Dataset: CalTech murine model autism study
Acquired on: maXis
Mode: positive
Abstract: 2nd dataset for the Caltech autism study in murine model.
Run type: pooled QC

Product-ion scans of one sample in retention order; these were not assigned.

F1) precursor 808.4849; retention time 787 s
167.9788 (11), 176.9918 (3), 184.0744 (19), 373.2094 (4), 415.2436 (3), 437.1992 (5), 480.2458 (4), 487.2209 (5), 509.2043 (3), 552.2464 (6), 623.5009 (6), 764.5127 (3), 804.5453 (3), 808.4824 (100)

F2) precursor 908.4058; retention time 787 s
87.0417 (16), 124.9358 (15), 140.0692 (16), 283.0192 (19), 437.1898 (16), 438.2029 (20), 481.0956 (16), 724.2539 (13), 806.4550 (18), 859.4395 (15), 891.3962 (13), 905.3995 (16), 906.4408 (26), 908.4150 (100)

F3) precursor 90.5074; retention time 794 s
79.0024 (20), 88.0040 (100), 88.5235 (15), 89.0028 (22)

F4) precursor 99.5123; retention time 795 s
74.9381 (9), 78.9993 (12), 83.9957 (16), 85.0008 (14), 88.0040 (100), 89.0040 (14), 97.0081 (57), 98.0051 (21)

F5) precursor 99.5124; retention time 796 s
74.9367 (3), 78.9975 (10), 88.0046 (61), 89.0029 (9), 96.0094 (4), 97.0095 (100), 98.0068 (10)

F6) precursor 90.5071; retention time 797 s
77.9993 (3), 78.9995 (10), 79.0137 (3), 83.9961 (7), 87.0037 (3), 88.0048 (100), 89.0031 (7)

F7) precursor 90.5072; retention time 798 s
74.9257 (2), 78.9994 (14), 83.0013 (4), 83.9973 (4), 84.1208 (4), 87.0041 (22), 87.9756 (2), 88.0054 (100), 88.9500 (2), 88.9845 (3), 89.0008 (5)

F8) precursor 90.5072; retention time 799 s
74.9369 (7), 78.0026 (7), 79.0003 (10), 79.9998 (7), 83.9980 (13), 87.0047 (58), 88.0045 (100), 88.9975 (3)

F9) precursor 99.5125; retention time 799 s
77.9986 (10), 79.9965 (4), 82.9957 (4), 83.9979 (4), 87.0050 (31), 88.0051 (50), 89.0021 (8), 90.0052 (3), 90.9424 (4), 92.9991 (5), 96.0091 (14), 97.0099 (100), 98.0006 (10)

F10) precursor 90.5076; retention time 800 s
77.9980 (20), 78.9999 (22), 79.0185 (5), 82.9966 (3), 83.9995 (5), 87.0042 (67), 87.9817 (7), 88.0050 (100), 89.0032 (9)

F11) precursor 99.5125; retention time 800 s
77.9988 (4), 78.9973 (5), 83.9970 (4), 87.0052 (24), 88.0044 (36), 88.0211 (6), 89.0033 (4), 90.9430 (4), 92.9481 (5), 92.9999 (3), 96.0102 (23), 97.0102 (100), 98.0094 (19)

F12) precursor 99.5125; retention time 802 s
74.9377 (8), 77.9986 (13), 78.9993 (16), 79.9968 (6), 83.9966 (8), 87.0042 (100), 88.0039 (45), 88.0232 (14), 89.0023 (7), 90.9514 (5), 92.8884 (6), 96.0099 (32), 97.0090 (82), 98.0070 (13)

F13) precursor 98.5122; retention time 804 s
77.0026 (7), 78.0005 (15), 79.0182 (4), 83.0002 (7), 87.0043 (100), 88.0045 (16), 90.0115 (7), 90.9481 (8), 95.0316 (9), 96.0097 (32), 97.0080 (31)

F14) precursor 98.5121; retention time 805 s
74.9375 (4), 77.9981 (19), 80.0131 (3), 86.0064 (13), 86.9420 (5), 86.9633 (4), 87.0042 (100), 88.0054 (12), 94.9990 (5), 95.0128 (5), 96.0096 (68), 97.0101 (26)

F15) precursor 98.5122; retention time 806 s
77.9992 (9), 86.8746 (2), 87.0038 (100), 92.0063 (2), 95.0115 (5), 96.0088 (47), 97.0096 (50)

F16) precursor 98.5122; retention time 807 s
78.0004 (15), 79.0179 (3), 81.9381 (2), 86.0064 (13), 86.0248 (3), 87.0045 (100), 90.9440 (3), 92.1227 (4), 95.0102 (6), 96.0093 (46), 97.0101 (12)

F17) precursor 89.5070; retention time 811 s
76.9995 (2), 77.9989 (14), 82.9976 (3), 86.0064 (11), 87.0042 (100)

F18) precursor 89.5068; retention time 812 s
77.0024 (2), 77.9989 (19), 82.9980 (3), 86.0059 (5), 87.0042 (100)

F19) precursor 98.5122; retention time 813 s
77.0006 (5), 77.9529 (3), 77.9995 (20), 82.9943 (5), 86.0072 (4), 87.0048 (100), 88.0053 (4), 89.0081 (2), 95.0125 (4), 96.0094 (69), 97.0098 (8)

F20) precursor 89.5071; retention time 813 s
77.9988 (17), 86.0059 (5), 87.0042 (100)

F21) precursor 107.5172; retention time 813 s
84.0174 (25), 86.0056 (100), 93.0177 (23), 97.9525 (13), 99.0069 (21), 99.9927 (20)

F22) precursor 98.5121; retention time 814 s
77.9993 (18), 82.9970 (9), 86.0068 (10), 87.0042 (100), 90.9476 (5), 95.0116 (5), 95.9810 (2), 96.0093 (72)

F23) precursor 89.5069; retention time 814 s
77.9990 (16), 82.9971 (2), 86.0067 (10), 87.0041 (100)

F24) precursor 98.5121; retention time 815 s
77.9996 (9), 86.0061 (4), 87.0044 (100), 88.0018 (2), 90.9482 (3), 95.0125 (2), 96.0091 (42), 97.0080 (7)

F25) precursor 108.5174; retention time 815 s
76.9997 (8), 77.9993 (21), 81.9982 (3), 86.0059 (19), 87.0042 (100), 95.0118 (18), 96.0090 (39), 97.0327 (3), 97.9522 (4), 98.0125 (2), 99.9489 (6), 100.9367 (3), 104.0343 (3), 105.0163 (6)

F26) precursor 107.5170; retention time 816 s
74.9463 (25), 75.0099 (45), 79.0197 (35), 82.9799 (25), 85.0056 (42), 88.0241 (31), 93.0219 (39), 95.0111 (100), 97.9688 (34), 97.9916 (54), 99.0257 (51), 105.0138 (41)

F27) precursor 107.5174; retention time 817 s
86.0058 (100), 93.0218 (99), 95.0115 (91), 97.0029 (45)

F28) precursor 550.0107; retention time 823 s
115.9596 (22), 133.9714 (14), 175.9862 (4), 454.4229 (4), 473.3238 (5), 476.4810 (4), 484.3607 (5), 486.4934 (4), 516.8723 (5), 526.5042 (6), 526.9958 (100), 527.4888 (11), 527.9930 (4), 539.5078 (8)

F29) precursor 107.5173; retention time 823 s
84.0154 (76), 95.0075 (100), 97.9498 (65), 106.0151 (62)

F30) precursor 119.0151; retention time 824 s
76.9327 (11), 85.9443 (21), 88.0208 (17), 94.9419 (22), 98.0850 (17), 99.0115 (15), 100.0259 (16), 106.0230 (12), 107.0173 (48), 107.0390 (16), 108.0147 (100), 109.0151 (15), 112.9824 (23), 117.0168 (45)

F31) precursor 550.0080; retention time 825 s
115.9572 (16), 133.9695 (16), 361.8581 (5), 373.4169 (5), 507.2448 (5), 514.3892 (4), 526.9229 (7), 526.9936 (100), 527.4991 (21), 527.9860 (7), 528.9871 (6), 529.9931 (5), 538.5031 (14), 539.0023 (4)

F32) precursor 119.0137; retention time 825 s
76.9326 (21), 87.0030 (8), 90.9488 (9), 94.9459 (8), 95.0317 (10), 97.0139 (8), 98.0315 (8), 99.9606 (11), 107.0184 (9), 108.0151 (100), 112.9812 (21), 113.9796 (8), 117.0229 (12), 119.0132 (14)

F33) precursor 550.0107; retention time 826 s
115.9584 (19), 133.9712 (6), 302.3317 (5), 317.3441 (5), 419.3495 (6), 434.9172 (5), 492.9930 (5), 519.5099 (5), 526.9944 (100), 527.4971 (17), 528.0159 (5), 536.9896 (5), 538.0067 (5), 538.4922 (20)

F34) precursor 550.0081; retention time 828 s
115.9592 (13), 229.9239 (5), 261.8607 (4), 323.8314 (4), 431.3456 (4), 486.8783 (4), 497.7996 (4), 525.9814 (4), 526.9945 (100), 527.4987 (11), 537.9974 (5), 538.5064 (10), 539.0084 (6), 539.5069 (6)

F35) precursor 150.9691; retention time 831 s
97.9691 (11), 110.9765 (12), 111.9507 (10), 125.9708 (10), 126.9723 (18), 127.0149 (10), 130.0133 (13), 131.9238 (11), 131.9725 (17), 132.9600 (9), 140.0482 (17), 140.9512 (100), 141.9585 (16), 150.9703 (45)

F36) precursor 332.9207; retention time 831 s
208.8797 (16), 218.8680 (25), 220.9054 (16), 222.8996 (21), 240.9080 (42), 245.8947 (16), 254.8601 (22), 254.8873 (18), 277.9730 (15), 281.9111 (32), 286.8724 (19), 307.9154 (20), 308.8990 (100), 309.9095 (52)

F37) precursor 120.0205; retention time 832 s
78.0130 (7), 86.9447 (7), 87.0006 (9), 89.9570 (6), 92.0125 (7), 96.0122 (9), 107.0276 (9), 108.0153 (100), 111.9627 (7), 113.9635 (34), 114.9376 (7), 114.9755 (6), 116.0225 (7), 118.0181 (7)

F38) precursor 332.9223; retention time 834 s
200.8678 (22), 208.8459 (23), 214.8921 (22), 217.8850 (26), 218.8817 (28), 222.8968 (49), 236.8791 (46), 254.8860 (42), 266.9049 (27), 279.9140 (23), 281.9144 (95), 301.9254 (25), 308.8966 (62), 309.9064 (100)

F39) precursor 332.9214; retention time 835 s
218.8682 (29), 222.8993 (23), 226.8926 (32), 228.8746 (16), 240.9091 (38), 240.9616 (15), 254.8863 (21), 267.8951 (32), 279.9211 (32), 281.9102 (36), 304.9201 (23), 308.9006 (66), 309.9070 (100), 310.9135 (35)

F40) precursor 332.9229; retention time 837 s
186.8801 (16), 200.8654 (12), 218.8699 (17), 222.8926 (12), 254.8839 (15), 263.9036 (9), 267.8974 (12), 281.9177 (15), 290.9087 (11), 291.8927 (14), 308.8969 (35), 309.9067 (100), 311.9062 (14), 326.9113 (17)

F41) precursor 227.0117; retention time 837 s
98.9751 (79), 113.9625 (100), 116.9833 (31), 139.9994 (47), 143.9574 (43), 144.9827 (16), 158.0115 (72), 158.9683 (23), 161.9689 (26), 181.0020 (15), 181.9508 (16), 184.9878 (15), 185.9842 (26), 203.9882 (16)

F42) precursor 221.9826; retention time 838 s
97.9704 (18), 111.9688 (16), 113.9644 (24), 137.9630 (14), 139.9600 (17), 141.9593 (86), 156.9807 (18), 159.9696 (100), 169.9550 (14), 182.9850 (28), 192.9975 (16), 193.9942 (15), 216.9811 (13), 221.9858 (25)

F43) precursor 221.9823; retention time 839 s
97.9703 (20), 113.9651 (22), 132.9672 (19), 139.9624 (21), 141.9583 (100), 157.9740 (34), 159.9699 (100), 177.9802 (18), 180.9894 (33), 182.9860 (34), 198.9606 (18), 200.9696 (25), 216.9815 (18), 221.9786 (37)

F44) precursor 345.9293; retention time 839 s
173.9882 (26), 186.8761 (33), 204.8850 (58), 220.8965 (22), 222.8926 (21), 253.8784 (28), 256.8509 (27), 268.9033 (46), 279.9220 (23), 281.9143 (36), 322.9152 (83), 323.9194 (100), 339.8255 (21), 340.9209 (31)

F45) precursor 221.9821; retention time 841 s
97.9658 (18), 98.9765 (16), 128.9851 (13), 140.0066 (31), 141.9567 (100), 150.0041 (13), 158.9740 (12), 159.9677 (58), 177.9794 (28), 178.1250 (16), 182.9868 (23), 192.9991 (23), 216.9782 (14), 221.9847 (33)

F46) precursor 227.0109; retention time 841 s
98.9771 (14), 113.9625 (33), 140.0026 (48), 143.9996 (18), 144.9793 (21), 158.0120 (100), 159.9671 (12), 161.9715 (14), 162.9943 (18), 163.9677 (13), 186.9561 (27), 203.9927 (16), 204.0173 (17), 205.0163 (14)

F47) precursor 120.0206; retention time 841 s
97.9524 (6), 107.0107 (10), 108.0145 (100), 111.9638 (8), 113.9617 (26), 114.1171 (7), 114.9669 (9), 117.0224 (19)

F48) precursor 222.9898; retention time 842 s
97.9701 (25), 113.9622 (24), 139.9639 (8), 140.9619 (12), 141.9590 (100), 149.9826 (8), 159.9694 (63), 176.9802 (10), 177.9793 (12), 180.9893 (10), 182.9819 (25), 198.9662 (11), 200.9725 (7), 200.9967 (6)

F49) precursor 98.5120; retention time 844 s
77.9980 (22), 82.9956 (5), 86.0065 (17), 87.0040 (100), 88.0220 (2), 88.9523 (2), 90.9466 (2), 96.0092 (54), 97.0096 (2)

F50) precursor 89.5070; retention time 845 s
77.9987 (14), 86.0072 (9), 87.0043 (100)

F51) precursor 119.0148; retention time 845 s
95.0113 (15), 97.0173 (20), 98.8771 (26), 99.0123 (18), 105.0135 (17), 108.0121 (100), 112.9811 (29), 113.9659 (30)

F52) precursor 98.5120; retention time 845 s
77.9989 (17), 85.9139 (3), 86.0053 (2), 87.0044 (100), 90.0071 (3), 90.9469 (2), 95.0123 (4), 96.0091 (67)

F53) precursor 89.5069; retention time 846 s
77.9998 (18), 82.9963 (3), 86.0071 (12), 87.0041 (100)

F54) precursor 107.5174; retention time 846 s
77.0025 (78), 86.0057 (100), 87.0020 (80), 93.0211 (61)

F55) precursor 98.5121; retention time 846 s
77.9994 (7), 86.0063 (2), 86.9486 (2), 87.0043 (100), 88.0042 (6), 90.0060 (4), 90.9490 (8), 95.0102 (4), 96.0100 (50)

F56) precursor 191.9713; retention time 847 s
113.9650 (10), 132.9581 (82), 149.9560 (15), 150.9352 (20), 150.9703 (57), 151.9719 (13), 152.0808 (14), 155.9957 (11), 162.9706 (12), 164.9808 (12), 173.9706 (22), 173.9867 (30), 174.9744 (14), 191.9708 (100)

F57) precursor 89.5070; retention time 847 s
77.0010 (2), 77.9993 (14), 82.9962 (4), 86.0066 (4), 87.0043 (100), 88.0026 (2)

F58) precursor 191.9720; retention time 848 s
107.9272 (14), 132.9572 (40), 133.9571 (26), 142.9523 (52), 150.9346 (30), 150.9689 (85), 151.9663 (14), 168.9462 (15), 168.9833 (15), 173.9597 (65), 173.9801 (15), 174.9803 (16), 181.0350 (15), 191.9724 (100)

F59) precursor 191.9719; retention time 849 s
113.9627 (8), 132.9592 (34), 134.9734 (10), 142.9535 (13), 144.9588 (12), 146.0176 (7), 150.9353 (11), 150.9678 (32), 164.9896 (8), 168.9449 (16), 173.9626 (23), 174.9601 (8), 189.9496 (7), 191.9703 (100)

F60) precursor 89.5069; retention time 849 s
76.9999 (3), 77.9985 (13), 86.0056 (7), 87.0044 (100)

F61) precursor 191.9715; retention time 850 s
114.9473 (13), 132.9579 (100), 135.0480 (13), 149.9621 (14), 150.9350 (14), 150.9680 (28), 150.9952 (11), 158.9393 (12), 164.9846 (12), 168.9473 (22), 172.9839 (18), 173.9571 (13), 174.9670 (11), 191.9709 (92)

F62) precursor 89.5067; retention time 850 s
77.9993 (22), 86.0064 (12), 87.0041 (100)

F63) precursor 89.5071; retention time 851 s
77.9994 (6), 86.0070 (7), 87.0039 (100), 88.0050 (2)

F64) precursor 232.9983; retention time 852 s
131.9308 (12), 132.9571 (17), 148.9764 (31), 171.9611 (14), 173.9634 (29), 189.9881 (14), 190.9611 (20), 191.9693 (100), 192.9421 (11), 192.9663 (18), 200.9134 (12), 208.9452 (13), 208.9866 (16), 209.9837 (56)

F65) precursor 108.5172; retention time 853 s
77.9980 (34), 82.9960 (15), 86.0050 (39), 87.0052 (100), 95.0114 (6), 96.0096 (29), 98.0134 (13), 100.9333 (15), 105.0137 (15)

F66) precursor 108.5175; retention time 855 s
77.0007 (10), 77.9959 (20), 86.0073 (46), 87.0034 (100), 89.9385 (10), 95.0147 (12), 96.0077 (80), 96.0256 (14), 99.9361 (11)

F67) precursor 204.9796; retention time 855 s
121.9655 (51), 132.9601 (63), 133.9609 (17), 143.9685 (19), 146.0221 (21), 150.9686 (51), 158.9768 (53), 163.0208 (26), 163.9829 (16), 175.9721 (18), 176.9870 (100), 181.0268 (37), 194.9953 (22), 204.9789 (22)

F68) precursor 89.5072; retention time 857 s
74.9754 (3), 77.0002 (4), 77.9991 (17), 82.9962 (4), 86.0053 (5), 87.0039 (100), 87.0899 (3), 88.0041 (5)

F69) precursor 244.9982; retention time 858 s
149.9624 (38), 156.9803 (80), 158.9725 (34), 173.9803 (11), 175.9781 (72), 176.9826 (50), 179.0400 (14), 193.9882 (50), 202.9704 (15), 203.9762 (28), 204.9827 (36), 221.9833 (100), 222.9893 (19), 241.9914 (12)

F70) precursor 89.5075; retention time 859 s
77.9991 (17), 82.9980 (6), 86.0077 (8), 87.0042 (100), 87.1083 (6), 87.9890 (8)

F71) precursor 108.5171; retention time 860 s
77.9992 (15), 86.0095 (16), 87.0025 (100), 89.0077 (22), 90.9468 (21), 95.0110 (21), 96.0101 (83), 105.0134 (23)

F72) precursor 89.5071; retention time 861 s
77.9992 (9), 82.9910 (2), 86.0039 (5), 87.0046 (100)

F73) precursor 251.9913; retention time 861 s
167.0179 (15), 168.9264 (39), 174.9713 (23), 178.9194 (16), 185.9272 (32), 186.9364 (67), 203.9377 (22), 209.0379 (15), 209.9901 (16), 210.9296 (24), 227.9371 (100), 228.9362 (17), 237.0217 (20), 245.9495 (59)

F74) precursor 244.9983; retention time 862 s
131.9533 (22), 147.9716 (21), 156.9806 (42), 157.9675 (37), 158.0077 (22), 158.9727 (36), 175.9781 (34), 176.9886 (33), 177.0105 (28), 193.9879 (52), 203.9755 (27), 204.9789 (79), 221.9820 (100), 222.9898 (85)

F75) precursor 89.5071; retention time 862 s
77.0004 (9), 77.9948 (14), 86.0065 (7), 87.0049 (100)

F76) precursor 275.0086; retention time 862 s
113.9650 (13), 132.9575 (32), 150.9689 (25), 158.9350 (17), 173.9587 (35), 173.9890 (14), 191.9715 (100), 192.9768 (18), 209.9856 (17), 215.9797 (19), 225.0305 (14), 233.9841 (26), 234.0301 (13), 251.9933 (24)

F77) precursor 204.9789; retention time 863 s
90.9460 (25), 98.9753 (18), 121.9659 (38), 123.9636 (24), 132.9599 (22), 158.9777 (28), 165.0149 (29), 176.9855 (100), 181.0006 (17), 181.0256 (25), 181.9791 (28), 183.0240 (48), 193.9879 (27), 204.9802 (36)

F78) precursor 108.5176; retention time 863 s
87.0045 (100), 95.0271 (23), 96.0081 (31), 98.0191 (33)

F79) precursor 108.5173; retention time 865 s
77.9980 (42), 87.0075 (100), 94.0186 (70), 96.0085 (89), 99.0104 (53), 101.1098 (39)

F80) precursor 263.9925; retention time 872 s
129.9724 (14), 149.9633 (18), 160.9581 (11), 162.9937 (12), 175.9839 (55), 193.9880 (31), 203.9768 (34), 204.9792 (36), 205.0315 (15), 205.9813 (12), 209.0907 (12), 209.9759 (17), 221.9785 (100), 237.0375 (18)

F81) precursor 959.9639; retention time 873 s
134.9993 (15), 143.0528 (12), 162.9981 (11), 341.6644 (11), 471.9535 (12), 476.8713 (11), 673.7850 (17), 693.1917 (12), 696.1628 (11), 745.7933 (25), 753.7560 (13), 781.2540 (15), 858.7330 (15), 959.9567 (100)

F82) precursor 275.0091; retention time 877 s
132.9587 (33), 146.9930 (18), 150.9683 (36), 173.9594 (21), 173.9848 (37), 174.9773 (21), 191.9683 (100), 192.9796 (21), 207.0157 (15), 209.9832 (60), 214.9893 (28), 215.9924 (21), 233.9872 (32), 251.9973 (37)

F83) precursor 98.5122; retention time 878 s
87.0060 (100), 92.9446 (29), 96.0080 (81)

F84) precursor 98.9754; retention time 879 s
77.9992 (16), 87.0040 (15), 88.0025 (6), 96.0081 (13), 98.9756 (100)

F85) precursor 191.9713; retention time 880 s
130.9967 (12), 132.9590 (53), 137.9640 (10), 142.9525 (18), 144.9583 (15), 146.9632 (10), 149.0049 (9), 150.9392 (8), 150.9703 (42), 155.0569 (11), 168.9481 (15), 173.9576 (56), 173.9892 (8), 191.9714 (100)

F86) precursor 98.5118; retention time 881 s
77.9986 (37), 96.0090 (100)

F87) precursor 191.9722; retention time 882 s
123.9660 (15), 131.9760 (10), 132.9569 (100), 135.0450 (13), 141.0148 (12), 142.9583 (19), 146.0995 (17), 150.9380 (11), 150.9695 (92), 162.9657 (13), 169.0112 (13), 173.9630 (14), 183.0151 (17), 191.9710 (88)

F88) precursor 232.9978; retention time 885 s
100.9721 (9), 104.9883 (9), 128.0300 (10), 132.9566 (22), 142.9540 (11), 150.9383 (11), 150.9675 (29), 162.9705 (23), 173.9631 (11), 177.9969 (10), 190.9997 (12), 191.9716 (100), 193.0179 (10), 209.9823 (35)

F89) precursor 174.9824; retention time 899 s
90.9482 (42), 98.9769 (57), 100.0101 (11), 100.9418 (13), 111.9827 (23), 129.9960 (15), 132.9591 (100), 133.9268 (9), 150.9686 (91), 155.9738 (93), 157.9723 (11), 158.9824 (9), 159.9647 (10), 167.9752 (15)

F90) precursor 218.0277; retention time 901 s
98.9758 (52), 116.9875 (46), 131.9791 (21), 132.9590 (53), 133.9593 (18), 142.9510 (19), 146.9978 (16), 150.9674 (33), 155.9744 (100), 156.9578 (17), 173.9843 (70), 174.9754 (24), 177.0085 (24), 192.9770 (41)

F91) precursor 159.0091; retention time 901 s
90.9466 (8), 98.9549 (6), 98.9758 (100), 115.0595 (6), 115.9772 (6), 116.9862 (66), 126.9715 (6), 128.9376 (6), 133.9584 (16), 134.9526 (12), 134.9948 (19), 144.9536 (6), 148.9464 (7), 150.9728 (11)

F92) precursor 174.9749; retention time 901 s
90.9471 (9), 91.0546 (9), 98.9794 (11), 111.9843 (40), 116.9901 (8), 117.9588 (6), 132.9579 (44), 133.9594 (10), 142.9278 (6), 142.9537 (16), 150.9684 (36), 155.9734 (100), 167.9673 (8), 173.0767 (9)

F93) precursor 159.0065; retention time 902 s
80.9488 (5), 97.9701 (5), 98.9781 (100), 101.9537 (5), 110.0175 (4), 116.9505 (7), 116.9884 (27), 118.9437 (4), 128.9956 (4), 133.9634 (14), 134.9964 (14), 136.9824 (5), 150.9669 (10), 152.9957 (4)
